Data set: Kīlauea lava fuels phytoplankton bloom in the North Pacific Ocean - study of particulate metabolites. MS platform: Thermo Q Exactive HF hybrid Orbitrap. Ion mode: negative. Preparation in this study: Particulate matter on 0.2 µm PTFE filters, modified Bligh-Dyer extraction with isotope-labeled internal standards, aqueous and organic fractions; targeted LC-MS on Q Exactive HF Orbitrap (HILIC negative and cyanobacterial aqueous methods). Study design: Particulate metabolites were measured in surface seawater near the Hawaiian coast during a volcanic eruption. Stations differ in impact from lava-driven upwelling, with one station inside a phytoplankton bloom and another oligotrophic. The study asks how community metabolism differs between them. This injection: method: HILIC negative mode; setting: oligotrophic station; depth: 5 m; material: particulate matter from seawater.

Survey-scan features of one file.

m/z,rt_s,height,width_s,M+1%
80.729,527,1.2e5,12,-
256.816,527,1.1e5,39,-
450.555,528,3.5e5,24,-
136.908,528,1.9e5,31,-
198.825,528,1.6e5,36,-
444.561,529,3.4e5,21,-
318.732,529,1.1e5,15,-
223.894,529,1.0e5,20,-
202.820,530,1.9e5,34,-
214.081,531,3.0e5,47,-
346.709,531,1.3e5,13,-
384.643,532,2.2e5,17,-
60.967,532,1.8e5,30,-
103.039,532,9.5e4,50,-
322.728,533,3.1e5,27,-
320.730,533,2.6e5,33,-
61.017,533,2.4e5,13,-
324.725,533,2.1e5,16,-
386.641,533,1.9e5,32,-
302.682,534,3.5e5,14,-
293.692,534,2.3e5,8,-
168.049,534,1.8e5,30,-
227.751,534,1.3e5,39,-
143.107,535,1.4e5,48,-
388.639,535,8.9e4,6,-
428.633,535,8.5e4,18,-
61.036,536,1.9e5,65,-
255.882,536,1.2e5,21,-
196.898,536,9.2e4,14,-
182.840,536,8.7e4,14,-
89.023,537,1.2e5,30,-
394.818,538,3.1e5,19,-
102.055,538,9.1e4,35,-
283.637,538,9.1e4,38,-
199.170,538,7.4e4,20,-
219.898,539,1.1e5,9,-
60.974,539,1.0e5,16,-
60.979,539,9.7e4,22,-
60.974,540,1.2e5,34,-
78.966,540,1.1e5,47,-
243.766,540,8.5e4,6,-
109.005,541,1.7e5,9,-
156.996,542,8.1e4,6,-
117.040,542,1.8e5,83,-
218.896,542,9.0e4,20,-
130.983,543,1.4e5,18,-
114.055,543,1.2e5,14,-
258.783,543,1.1e5,10,-
308.677,543,7.8e4,9,-
116.949,543,7.5e4,28,-
304.681,544,2.3e5,58,-
101.023,545,5.0e4,5,-
213.074,546,2.3e5,10,-
104.985,546,9.6e4,35,-
171.138,546,8.4e4,19,-
268.072,547,1.5e5,19,-
174.940,547,6.7e4,9,-
61.115,548,3.4e5,8,-
190.975,548,2.4e5,19,-
152.970,548,7.5e4,17,-
238.128,548,5.0e4,7,-
121.099,549,8.9e4,17,-
84.008,549,7.3e4,17,-
211.282,549,5.9e4,11,-
134.981,550,2.2e5,39,-
121.028,550,1.5e5,69,-
192.972,550,8.6e4,22,-
239.140,550,8.5e4,22,-
148.961,551,2.5e5,29,-
133.984,551,2.2e5,22,-
61.027,551,2.0e5,13,-
156.000,551,1.4e5,29,-
214.080,552,2.5e5,13,-
160.979,552,1.3e5,22,-
60.974,552,1.1e5,30,-
233.155,552,4.8e4,9,-
259.732,553,2.3e5,6,-
151.025,553,1.5e5,10,-
191.975,553,1.1e5,18,-
350.868,553,1.0e5,14,-
261.730,553,8.5e4,5,-
127.896,553,8.4e4,16,-
255.736,553,6.8e4,5,-
140.965,553,6.1e4,9,-
293.177,553,5.7e4,18,-
117.091,553,5.5e4,12,-
87.008,553,4.4e4,6,-
257.734,553,2.1e5,9,-
206.952,553,1.1e5,16,-
258.733,553,7.1e4,6,-
125.899,554,2.5e5,10,-
61.017,554,1.2e5,10,-
103.988,554,1.1e5,24,-
180.812,555,2.4e5,12,-
194.905,555,1.7e5,14,-
170.996,555,9.4e4,11,-
216.780,555,7.3e4,6,-
195.811,556,3.2e5,5,-
215.781,556,2.1e5,5,-
213.784,556,1.8e5,7,-
